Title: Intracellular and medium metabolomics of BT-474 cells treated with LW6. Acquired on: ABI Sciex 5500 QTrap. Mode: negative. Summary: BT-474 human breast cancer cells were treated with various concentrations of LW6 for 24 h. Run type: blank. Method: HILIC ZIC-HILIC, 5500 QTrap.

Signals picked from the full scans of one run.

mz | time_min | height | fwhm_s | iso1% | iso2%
269.249 | 1.39 | 8.6e3 | 37 | - | -
253.217 | 1.42 | 9.5e3 | 23 | - | -
227.202 | 1.53 | 1.0e4 | 28 | - | -
143.108 | 1.57 | 2.5e5 | 12 | - | -
255.230 | 1.60 | 1.3e5 | 33 | - | -
59.014 | 2.68 | 1.8e6 | 119 | - | -
73.030 | 2.82 | 9.7e4 | 79 | - | -
88.052 | 2.87 | 4.0e4 | 28 | - | -
87.009 | 3.25 | 8.2e2 | 8 | - | -
87.009 | 3.48 | 1.2e3 | 17 | - | -
88.040 | 4.51 | 2.7e4 | 61 | - | -
78.960 | 4.92 | 4.9e2 | 4 | - | -
87.009 | 5.01 | 4.9e3 | 359 | - | -
78.960 | 5.49 | 3.1e2 | 22 | - | -
79.957 | 5.51 | 2.0e3 | 3 | - | -
408.011 | 5.68 | 1.8e2 | 10 | - | -
78.960 | 5.74 | 7.0e2 | 9 | - | -
120.012 | 5.86 | 3.3e4 | 4 | - | -
73.033 | 5.86 | 1.8e4 | 180 | - | -
78.960 | 5.88 | 8.8e2 | 5 | - | -
78.960 | 5.89 | 3.9e2 | 21 | - | -
78.960 | 5.98 | 4.4e2 | 4 | - | -
88.040 | 6.18 | 1.2e4 | 11 | - | -
78.960 | 6.22 | 4.4e2 | 6 | - | -
120.012 | 6.32 | 2.9e4 | 5 | - | -
115.004 | 6.36 | 1.6e3 | 5 | - | -
78.960 | 6.46 | 7.0e2 | 9 | - | -
79.957 | 6.48 | 2.2e3 | 6 | - | -
128.035 | 6.54 | 1.1e3 | 22 | - | -
78.960 | 6.62 | 5.2e2 | 5 | - | -
78.960 | 6.66 | 8.7e2 | 6 | - | -
78.960 | 6.68 | 6.1e2 | 15 | - | -
115.004 | 6.70 | 2.5e4 | 7 | - | -
115.004 | 6.75 | 2.9e4 | 4 | - | -
71.014 | 6.79 | 1.3e4 | 35 | - | -
115.004 | 6.81 | 2.5e4 | 5 | - | -
74.007 | 6.81 | 7.1e2 | 6 | - | -
78.960 | 6.81 | 7.0e2 | 8 | - | -
115.004 | 6.87 | 2.5e4 | 5 | - | -
71.014 | 6.87 | 1.5e4 | 34 | - | -
88.040 | 6.89 | 1.1e4 | 8 | - | -
115.004 | 6.94 | 3.1e4 | 5 | - | -
128.035 | 6.98 | 5.5e2 | 8 | - | -
115.004 | 7.02 | 2.2e4 | 11 | - | -
88.040 | 7.09 | 1.1e4 | 5 | - | -
115.004 | 7.13 | 1.8e4 | 9 | - | -
78.960 | 7.18 | 6.1e2 | 32 | - | -
78.960 | 7.20 | 3.5e2 | 6 | - | -
120.012 | 7.23 | 2.5e4 | 12 | - | -
88.040 | 7.25 | 1.4e4 | 79 | - | -
115.004 | 7.29 | 1.5e4 | 8 | - | -
120.012 | 7.43 | 2.7e3 | 10 | - | -
115.004 | 7.59 | 2.0e4 | 48 | - | -
99.009 | 7.63 | 5.8e3 | 105 | - | -
71.014 | 8.37 | 1.0e4 | 35 | - | -
111.009 | 8.64 | 1.2e5 | 35 | - | -
173.009 | 9.69 | 2.0e4 | 56 | - | -
131.083 | 12.76 | 1.6e4 | 29 | - | -
156.078 | 12.79 | 1.1e3 | 26 | - | -
